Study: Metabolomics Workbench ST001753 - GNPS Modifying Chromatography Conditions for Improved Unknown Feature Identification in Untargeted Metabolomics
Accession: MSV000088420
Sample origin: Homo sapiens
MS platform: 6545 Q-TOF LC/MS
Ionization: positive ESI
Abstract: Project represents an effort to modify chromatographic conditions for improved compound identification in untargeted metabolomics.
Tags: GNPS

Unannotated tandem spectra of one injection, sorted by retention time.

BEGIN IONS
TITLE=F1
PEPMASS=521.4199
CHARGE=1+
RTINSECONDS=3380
81.069 618
95.086 892
109.102 999
115.040 630
123.117 626
148.063 662
181.121 708
379.285 677
503.407 873
504.414 771
END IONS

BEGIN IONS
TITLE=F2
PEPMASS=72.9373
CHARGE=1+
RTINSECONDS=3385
41.038 171
43.019 112
44.050 96
44.997 101
45.034 370
45.046 96
45.060 18
55.935 351
57.032 17
72.938 999
END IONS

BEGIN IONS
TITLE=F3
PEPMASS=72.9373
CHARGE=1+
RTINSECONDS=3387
41.039 115
42.999 14
43.038 71
44.388 36
45.033 347
55.934 331
72.937 999
END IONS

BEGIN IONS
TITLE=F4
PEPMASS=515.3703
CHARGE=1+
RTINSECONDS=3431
179.142 55
247.167 999
248.171 55
265.177 569
266.181 54
273.182 641
274.184 85
291.191 217
292.197 51
515.368 149
END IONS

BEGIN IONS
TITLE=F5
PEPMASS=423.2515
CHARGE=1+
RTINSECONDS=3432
156.979 90
158.994 198
170.994 159
173.009 211
185.008 82
195.067 63
199.025 62
339.180 67
341.198 999
342.199 78
END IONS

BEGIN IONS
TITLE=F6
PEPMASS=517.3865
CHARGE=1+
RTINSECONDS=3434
237.146 999
303.226 107
405.181 51
483.361 41
517.386 564
END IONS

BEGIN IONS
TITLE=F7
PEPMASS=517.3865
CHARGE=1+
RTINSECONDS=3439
147.078 74
219.139 111
237.144 260
239.161 999
301.215 589
317.249 71
321.237 148
405.185 71
459.239 66
517.382 274
END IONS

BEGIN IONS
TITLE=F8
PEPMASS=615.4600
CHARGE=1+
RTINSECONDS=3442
64.978 31
132.083 27
165.123 23
221.227 24
263.230 25
281.249 89
313.230 21
335.216 27
337.231 111
615.458 999
END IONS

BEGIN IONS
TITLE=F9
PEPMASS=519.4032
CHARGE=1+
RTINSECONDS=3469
59.050 56
239.160 999
240.164 112
303.229 104
519.399 223
END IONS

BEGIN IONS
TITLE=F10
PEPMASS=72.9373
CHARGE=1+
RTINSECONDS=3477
41.039 187
43.017 108
44.050 143
45.034 419
55.935 999
72.937 728
END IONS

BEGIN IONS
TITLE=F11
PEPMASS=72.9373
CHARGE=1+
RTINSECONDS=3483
41.038 65
45.015 51
45.034 272
45.053 66
55.935 405
56.118 29
72.937 999
END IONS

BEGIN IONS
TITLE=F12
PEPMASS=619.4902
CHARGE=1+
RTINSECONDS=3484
46.065 12
200.948 13
321.212 6
337.234 16
339.248 126
340.243 7
341.254 6
568.820 6
583.477 13
619.490 999
END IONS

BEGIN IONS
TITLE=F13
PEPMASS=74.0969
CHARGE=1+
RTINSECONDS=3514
44.050 258
45.058 55
46.066 999
57.934 47
74.097 409
END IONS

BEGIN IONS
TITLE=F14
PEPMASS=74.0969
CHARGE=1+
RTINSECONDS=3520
44.050 252
45.058 69
46.066 999
74.096 276
END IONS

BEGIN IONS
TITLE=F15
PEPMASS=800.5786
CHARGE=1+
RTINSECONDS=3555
86.096 45
184.073 702
185.074 77
782.565 999
783.572 217
800.574 99
END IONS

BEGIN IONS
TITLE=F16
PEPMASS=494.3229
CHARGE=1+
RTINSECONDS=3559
57.071 47
253.041 67
309.105 118
365.167 999
366.172 63
421.229 385
477.295 150
END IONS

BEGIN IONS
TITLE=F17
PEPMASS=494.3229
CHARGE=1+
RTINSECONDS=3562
74.097 71
100.111 46
239.079 62
309.105 247
365.166 999
366.171 154
413.242 45
421.229 397
422.228 73
477.288 177
END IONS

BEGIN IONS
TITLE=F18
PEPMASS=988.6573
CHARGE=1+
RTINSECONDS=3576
104.105 124
183.098 131
201.107 132
313.235 577
314.238 308
401.222 204
513.344 545
713.444 155
920.460 189
988.656 999
END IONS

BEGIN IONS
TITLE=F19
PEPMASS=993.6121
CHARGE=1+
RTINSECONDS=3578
617.407 52
728.394 198
745.511 75
818.512 61
857.167 91
947.795 115
949.679 48
961.483 59
973.977 53
993.614 999
END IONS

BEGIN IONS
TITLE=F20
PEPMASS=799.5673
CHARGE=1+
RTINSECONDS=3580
184.073 758
185.076 50
781.555 999
782.566 353
799.560 171
END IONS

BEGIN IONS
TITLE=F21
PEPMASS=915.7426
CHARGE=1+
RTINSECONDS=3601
204.981 147
273.188 240
371.109 137
424.329 247
469.326 350
469.361 999
470.368 120
847.564 356
848.583 242
899.241 113
END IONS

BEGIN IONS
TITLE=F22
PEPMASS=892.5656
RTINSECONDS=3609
86.095 41
765.503 126
824.575 999
825.577 217
892.563 198
END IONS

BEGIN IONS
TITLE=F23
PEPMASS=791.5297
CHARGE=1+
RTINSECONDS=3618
664.466 107
723.541 999
724.543 190
791.527 56
END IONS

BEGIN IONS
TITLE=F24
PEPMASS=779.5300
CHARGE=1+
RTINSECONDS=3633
184.073 54
652.466 113
711.540 999
712.543 151
779.532 64
END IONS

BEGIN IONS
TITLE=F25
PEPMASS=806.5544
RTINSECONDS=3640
59.073 408
184.072 999
222.087 143
341.123 139
537.341 328
606.411 110
621.435 233
650.440 177
661.467 257
806.553 281
END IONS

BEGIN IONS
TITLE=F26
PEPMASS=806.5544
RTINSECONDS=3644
59.073 198
184.072 999
185.076 187
222.087 186
313.236 197
537.340 260
621.437 214
650.432 160
661.465 273
806.560 571
END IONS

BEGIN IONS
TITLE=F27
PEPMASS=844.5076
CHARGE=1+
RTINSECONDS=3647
593.454 47
717.442 55
776.518 999
777.521 225
844.509 167
END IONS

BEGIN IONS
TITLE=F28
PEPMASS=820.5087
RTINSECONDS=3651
693.448 57
752.518 999
753.522 181
820.506 191
END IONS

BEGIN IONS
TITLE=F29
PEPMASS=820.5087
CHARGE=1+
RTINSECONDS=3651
86.096 47
569.457 47
693.445 41
752.518 999
753.522 215
820.510 225
END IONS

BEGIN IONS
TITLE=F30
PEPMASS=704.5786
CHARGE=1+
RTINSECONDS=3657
184.072 999
185.076 146
704.576 214
END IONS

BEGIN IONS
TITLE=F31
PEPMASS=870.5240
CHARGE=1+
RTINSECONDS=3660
492.233 144
586.242 188
667.482 162
725.556 163
726.562 303
802.533 999
803.527 176
816.943 138
824.470 371
825.477 168
END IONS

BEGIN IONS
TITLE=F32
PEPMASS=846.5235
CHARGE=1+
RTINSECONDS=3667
719.460 51
778.533 999
779.539 182
846.520 189
END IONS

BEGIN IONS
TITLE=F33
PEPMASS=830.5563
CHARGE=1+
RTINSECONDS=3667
86.096 66
184.072 708
416.217 103
533.382 55
657.369 65
671.448 154
672.440 63
700.453 77
716.446 64
830.561 999
END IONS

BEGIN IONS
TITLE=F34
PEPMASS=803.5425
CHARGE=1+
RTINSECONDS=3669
86.097 32
146.982 19
184.072 16
598.489 5
619.467 9
620.472 60
743.459 14
744.463 128
745.469 12
803.539 999
END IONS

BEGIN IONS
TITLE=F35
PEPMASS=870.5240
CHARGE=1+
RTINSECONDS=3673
743.458 46
802.534 999
803.538 184
870.522 231
END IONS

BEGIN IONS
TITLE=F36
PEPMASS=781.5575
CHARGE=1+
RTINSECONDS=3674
184.072 917
185.075 124
781.556 999
END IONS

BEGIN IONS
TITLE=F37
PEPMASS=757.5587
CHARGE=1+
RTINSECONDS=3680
184.073 999
185.075 106
757.557 839
END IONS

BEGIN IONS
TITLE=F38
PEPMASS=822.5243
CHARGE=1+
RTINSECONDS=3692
695.458 64
754.534 999
755.536 223
822.522 245
END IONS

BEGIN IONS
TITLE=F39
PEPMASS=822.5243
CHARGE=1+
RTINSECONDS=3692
695.463 71
754.534 999
755.538 189
822.524 261
END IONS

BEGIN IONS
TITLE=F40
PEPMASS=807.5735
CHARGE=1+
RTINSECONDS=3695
184.073 777
185.076 92
807.574 999
END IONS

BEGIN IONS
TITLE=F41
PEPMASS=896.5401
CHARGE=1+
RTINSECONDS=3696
769.474 60
828.549 999
829.551 182
896.537 232
END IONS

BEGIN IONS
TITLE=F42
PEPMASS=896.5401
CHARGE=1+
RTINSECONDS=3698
828.547 999
829.555 116
896.537 207
END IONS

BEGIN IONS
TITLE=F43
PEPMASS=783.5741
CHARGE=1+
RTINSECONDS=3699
184.073 872
185.076 108
783.573 999
END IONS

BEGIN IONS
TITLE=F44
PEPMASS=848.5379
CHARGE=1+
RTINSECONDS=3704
146.981 50
186.219 47
597.481 40
721.475 96
780.551 999
781.557 223
848.537 348
END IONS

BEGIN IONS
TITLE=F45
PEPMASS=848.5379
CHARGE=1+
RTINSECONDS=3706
721.475 53
780.549 999
781.555 205
848.536 243
END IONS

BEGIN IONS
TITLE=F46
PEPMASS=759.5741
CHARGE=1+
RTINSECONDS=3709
184.073 944
185.076 120
759.573 999
END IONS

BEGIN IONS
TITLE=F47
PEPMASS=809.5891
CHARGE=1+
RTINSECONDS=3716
184.073 742
185.076 91
809.587 999
END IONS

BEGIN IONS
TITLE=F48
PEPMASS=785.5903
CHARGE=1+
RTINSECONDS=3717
184.073 849
185.076 105
785.589 999
END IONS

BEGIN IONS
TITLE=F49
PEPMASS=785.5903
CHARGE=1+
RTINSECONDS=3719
184.073 761
185.076 97
785.590 999
END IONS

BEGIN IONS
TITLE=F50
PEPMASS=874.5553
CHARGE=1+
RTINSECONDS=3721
623.500 45
747.490 64
806.566 999
807.569 179
874.552 305
END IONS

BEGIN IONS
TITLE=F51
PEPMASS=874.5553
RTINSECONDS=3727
747.489 44
806.566 999
807.570 196
874.553 281
END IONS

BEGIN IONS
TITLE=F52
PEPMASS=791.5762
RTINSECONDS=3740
86.096 290
130.160 117
164.007 304
184.072 999
478.326 203
504.343 101
627.539 154
650.520 170
732.497 794
748.490 262
END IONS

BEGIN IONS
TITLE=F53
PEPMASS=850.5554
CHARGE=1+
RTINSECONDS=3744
723.495 53
782.566 999
783.568 166
850.552 279
END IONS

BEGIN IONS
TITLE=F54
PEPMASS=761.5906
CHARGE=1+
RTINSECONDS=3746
184.073 948
185.076 143
761.589 999
END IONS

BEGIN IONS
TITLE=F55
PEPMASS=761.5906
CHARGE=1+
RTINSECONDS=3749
184.073 966
185.076 131
761.587 999
END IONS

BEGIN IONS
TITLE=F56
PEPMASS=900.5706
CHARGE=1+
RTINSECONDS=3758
773.511 52
832.584 999
833.586 160
900.570 361
END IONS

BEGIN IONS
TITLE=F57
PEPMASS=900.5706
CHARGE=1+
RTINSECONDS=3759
649.513 43
773.505 61
832.582 999
833.586 179
900.567 194
END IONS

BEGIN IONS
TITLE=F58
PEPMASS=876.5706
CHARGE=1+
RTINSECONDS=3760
749.506 57
808.581 999
809.586 149
876.568 298
END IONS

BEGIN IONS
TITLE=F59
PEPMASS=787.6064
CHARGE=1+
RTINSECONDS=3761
184.073 825
185.076 105
787.605 999
END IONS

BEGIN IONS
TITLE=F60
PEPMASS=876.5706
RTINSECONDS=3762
749.508 59
808.582 999
809.586 159
876.567 289
END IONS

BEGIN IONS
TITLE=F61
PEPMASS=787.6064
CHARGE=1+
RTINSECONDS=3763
184.073 821
185.076 102
787.605 999
END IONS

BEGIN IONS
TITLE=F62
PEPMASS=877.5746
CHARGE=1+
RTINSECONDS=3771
750.506 58
808.578 52
809.585 999
810.588 107
877.570 389
END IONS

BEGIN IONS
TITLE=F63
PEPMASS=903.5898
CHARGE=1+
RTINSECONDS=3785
834.595 54
835.600 999
836.601 107
903.588 420
END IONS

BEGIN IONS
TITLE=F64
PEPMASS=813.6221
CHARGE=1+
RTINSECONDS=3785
184.073 683
185.076 95
813.620 999
END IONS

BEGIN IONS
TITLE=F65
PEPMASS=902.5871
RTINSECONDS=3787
775.524 58
834.597 999
835.601 177
902.583 370
END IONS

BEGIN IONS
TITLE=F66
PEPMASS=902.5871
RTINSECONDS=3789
775.523 47
834.596 999
835.600 164
902.584 337
END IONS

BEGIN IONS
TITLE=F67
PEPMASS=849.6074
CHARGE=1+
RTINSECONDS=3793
722.542 79
781.616 999
782.618 184
849.607 109
END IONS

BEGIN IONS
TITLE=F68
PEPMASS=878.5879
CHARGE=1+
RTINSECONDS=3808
751.525 42
810.597 999
811.599 150
878.583 348
END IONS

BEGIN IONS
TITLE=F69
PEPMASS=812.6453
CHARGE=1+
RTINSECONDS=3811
184.073 999
185.076 132
END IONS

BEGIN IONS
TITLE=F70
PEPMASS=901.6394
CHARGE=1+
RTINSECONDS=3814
774.575 50
833.649 999
834.653 196
901.635 116
END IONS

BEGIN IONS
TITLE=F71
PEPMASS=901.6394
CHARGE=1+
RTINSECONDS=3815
774.574 60
833.649 999
834.649 202
901.636 129
END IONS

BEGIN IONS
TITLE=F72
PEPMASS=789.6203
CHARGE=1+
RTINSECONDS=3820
184.072 912
185.075 125
186.076 45
789.617 999
END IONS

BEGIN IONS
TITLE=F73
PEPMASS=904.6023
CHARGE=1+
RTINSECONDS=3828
777.539 49
836.613 999
837.615 183
904.599 404
END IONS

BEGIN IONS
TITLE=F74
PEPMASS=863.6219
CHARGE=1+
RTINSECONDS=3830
184.071 51
736.560 92
795.634 999
796.637 140
863.617 110
END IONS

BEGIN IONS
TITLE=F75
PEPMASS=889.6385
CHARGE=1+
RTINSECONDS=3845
762.574 68
821.650 999
822.654 185
889.636 132
END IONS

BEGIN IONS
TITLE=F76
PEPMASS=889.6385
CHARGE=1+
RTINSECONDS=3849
762.577 74
821.649 999
822.653 229
889.638 132
END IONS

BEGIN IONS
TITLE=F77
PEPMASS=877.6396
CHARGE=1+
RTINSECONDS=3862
750.576 66
809.650 999
810.651 215
877.636 110
END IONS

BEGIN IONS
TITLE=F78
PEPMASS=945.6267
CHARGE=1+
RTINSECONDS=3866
750.576 61
809.650 999
810.654 214
877.630 110
END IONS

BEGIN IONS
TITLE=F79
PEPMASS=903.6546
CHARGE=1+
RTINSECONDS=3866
776.594 74
835.665 999
836.669 210
903.652 141
END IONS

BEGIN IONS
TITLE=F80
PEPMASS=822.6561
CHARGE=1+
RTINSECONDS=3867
750.573 116
776.587 70
809.649 999
810.654 372
END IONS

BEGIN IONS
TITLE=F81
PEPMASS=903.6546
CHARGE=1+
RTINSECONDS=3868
776.591 61
835.665 999
836.668 195
903.650 119
END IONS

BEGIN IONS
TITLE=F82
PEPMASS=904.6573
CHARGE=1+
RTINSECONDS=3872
777.589 59
835.666 65
836.670 999
837.671 107
904.653 148
END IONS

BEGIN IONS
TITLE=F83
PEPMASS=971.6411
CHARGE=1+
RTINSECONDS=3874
776.582 97
835.661 999
836.668 246
903.649 101
971.645 41
END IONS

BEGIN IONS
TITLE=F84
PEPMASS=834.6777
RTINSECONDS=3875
86.097 113
146.981 57
652.598 101
776.590 709
834.676 999
END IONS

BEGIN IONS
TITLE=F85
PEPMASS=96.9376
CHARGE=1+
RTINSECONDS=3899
55.056 927
55.948 673
67.055 999
67.084 64
68.983 641
END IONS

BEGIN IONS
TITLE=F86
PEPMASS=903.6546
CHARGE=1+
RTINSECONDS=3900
776.589 108
835.664 999
836.665 195
903.650 259
END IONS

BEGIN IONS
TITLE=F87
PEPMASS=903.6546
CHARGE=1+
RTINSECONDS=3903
146.980 54
835.663 999
836.663 205
903.657 153
END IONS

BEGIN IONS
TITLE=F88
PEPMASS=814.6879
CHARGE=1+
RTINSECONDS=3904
184.073 999
185.076 71
814.683 498
END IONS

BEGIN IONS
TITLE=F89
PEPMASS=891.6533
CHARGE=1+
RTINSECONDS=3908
764.591 61
823.665 999
824.670 196
891.650 136
END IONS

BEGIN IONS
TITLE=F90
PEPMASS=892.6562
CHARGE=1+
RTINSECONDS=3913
765.597 54
823.662 57
824.667 999
825.671 127
892.655 103
END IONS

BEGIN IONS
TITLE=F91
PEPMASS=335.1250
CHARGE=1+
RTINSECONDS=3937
64.976 155
88.978 53
145.100 96
167.030 55
207.022 33
228.923 22
277.133 85
277.169 108
284.939 21
335.124 999
END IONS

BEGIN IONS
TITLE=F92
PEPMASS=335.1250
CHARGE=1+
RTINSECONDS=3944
62.885 35
64.977 130
90.977 257
102.125 122
199.062 176
220.015 136
228.798 76
253.190 254
271.054 64
335.125 999
END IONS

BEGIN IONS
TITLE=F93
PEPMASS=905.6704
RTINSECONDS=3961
778.607 62
837.681 999
838.683 218
905.670 161
END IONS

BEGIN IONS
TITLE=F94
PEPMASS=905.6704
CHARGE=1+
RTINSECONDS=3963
778.608 61
837.681 999
838.683 231
905.670 156
END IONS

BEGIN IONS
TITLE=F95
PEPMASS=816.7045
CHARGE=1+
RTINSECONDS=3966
184.072 999
185.075 127
816.702 463
END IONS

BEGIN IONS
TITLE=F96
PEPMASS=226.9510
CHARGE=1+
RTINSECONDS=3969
61.039 192
81.053 218
88.978 151
90.976 999
93.068 100
150.988 166
166.871 141
167.017 169
167.854 114
194.860 128
END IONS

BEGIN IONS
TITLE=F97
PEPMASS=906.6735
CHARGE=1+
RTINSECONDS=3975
779.606 85
837.681 125
838.682 999
839.685 143
906.673 258
END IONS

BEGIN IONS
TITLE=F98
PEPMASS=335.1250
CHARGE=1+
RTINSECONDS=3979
143.104 166
167.068 272
182.896 230
197.876 148
208.176 132
229.809 258
245.842 148
289.260 256
303.229 200
335.125 999
END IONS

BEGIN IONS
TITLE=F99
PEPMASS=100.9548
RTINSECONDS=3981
41.038 43
42.034 47
44.051 125
45.055 41
55.934 212
56.057 72
59.050 69
68.942 125
72.937 999
82.946 44
END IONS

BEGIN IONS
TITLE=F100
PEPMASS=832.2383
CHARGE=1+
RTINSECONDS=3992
147.063 128
221.084 494
281.049 341
295.099 93
355.069 999
415.033 117
429.093 152
503.107 310
577.124 130
832.240 967
END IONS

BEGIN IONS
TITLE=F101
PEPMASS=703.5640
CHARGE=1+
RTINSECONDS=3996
64.975 16
184.072 26
335.219 102
421.823 20
475.322 20
498.906 19
625.112 16
653.069 15
686.500 24
703.564 999
END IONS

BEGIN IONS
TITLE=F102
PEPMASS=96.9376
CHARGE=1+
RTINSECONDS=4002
41.039 976
55.946 356
68.982 999
END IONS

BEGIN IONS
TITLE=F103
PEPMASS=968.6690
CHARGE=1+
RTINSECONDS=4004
717.610 42
841.601 92
900.677 999
901.680 164
968.670 200
END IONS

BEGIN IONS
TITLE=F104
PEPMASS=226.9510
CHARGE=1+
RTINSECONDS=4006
73.040 95
90.976 999
126.946 52
137.008 370
147.010 47
167.018 101
END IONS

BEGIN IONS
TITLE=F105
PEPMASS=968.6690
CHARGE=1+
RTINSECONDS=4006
86.096 66
90.977 62
900.681 999
901.683 293
968.663 302
END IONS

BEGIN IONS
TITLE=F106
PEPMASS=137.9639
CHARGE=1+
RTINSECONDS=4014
52.947 656
67.054 676
81.935 999
96.935 498
110.094 266
118.024 898
118.053 81
END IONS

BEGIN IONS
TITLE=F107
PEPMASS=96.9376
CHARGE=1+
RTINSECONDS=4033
56.943 999
56.972 53
END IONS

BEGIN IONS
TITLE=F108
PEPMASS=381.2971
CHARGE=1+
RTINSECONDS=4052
90.976 761
137.965 188
179.228 443
187.147 352
193.067 386
242.802 217
289.082 204
324.131 201
340.349 507
381.297 999
END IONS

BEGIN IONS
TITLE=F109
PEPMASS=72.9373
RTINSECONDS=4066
41.040 108
42.034 235
43.018 264
44.014 177
44.050 999
45.035 536
45.052 138
55.054 242
55.935 351
72.937 602
END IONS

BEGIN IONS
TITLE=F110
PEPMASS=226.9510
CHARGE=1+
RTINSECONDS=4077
51.939 51
55.053 62
90.976 999
123.078 113
151.863 63
167.019 110
185.077 51
191.003 42
195.104 52
END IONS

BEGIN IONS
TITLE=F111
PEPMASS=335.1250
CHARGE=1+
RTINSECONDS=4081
64.975 147
90.976 110
168.002 215
168.072 30
184.883 72
223.086 169
284.082 21
291.272 146
303.153 46
335.126 999
END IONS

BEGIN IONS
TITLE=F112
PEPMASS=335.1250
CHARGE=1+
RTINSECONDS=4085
111.115 281
117.960 129
170.919 130
197.188 37
243.942 122
258.998 87
267.259 85
289.122 49
303.089 97
335.123 999
END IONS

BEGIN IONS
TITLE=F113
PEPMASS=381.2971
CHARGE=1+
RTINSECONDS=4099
62.982 417
97.100 238
111.044 303
146.915 102
226.950 86
265.110 236
285.855 235
295.181 88
335.197 92
381.296 999
END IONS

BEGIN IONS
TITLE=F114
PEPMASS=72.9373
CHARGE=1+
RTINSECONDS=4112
42.033 307
43.019 76
44.050 999
45.035 639
45.053 203
46.066 90
55.935 541
70.066 47
72.938 871
END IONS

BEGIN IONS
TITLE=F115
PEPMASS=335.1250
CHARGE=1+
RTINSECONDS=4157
43.018 492
62.981 120
68.993 315
90.974 344
164.874 245
228.992 133
240.869 322
295.126 168
303.227 419
335.126 999
END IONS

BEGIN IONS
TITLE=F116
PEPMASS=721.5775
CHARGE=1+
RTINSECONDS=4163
59.062 24
347.235 18
347.286 25
348.285 12
397.271 253
398.273 25
449.810 14
518.861 11
631.859 14
721.575 999
END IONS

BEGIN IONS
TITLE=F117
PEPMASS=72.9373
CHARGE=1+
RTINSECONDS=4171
41.039 111
44.013 92
44.048 84
45.033 344
45.053 109
55.935 975
57.053 146
70.066 84
71.048 158
72.937 999
END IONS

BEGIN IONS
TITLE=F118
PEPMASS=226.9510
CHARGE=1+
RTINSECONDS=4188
73.041 77
83.085 54
90.977 999
111.115 84
137.007 84
146.001 51
167.018 145
168.875 86
196.007 163
197.029 96
END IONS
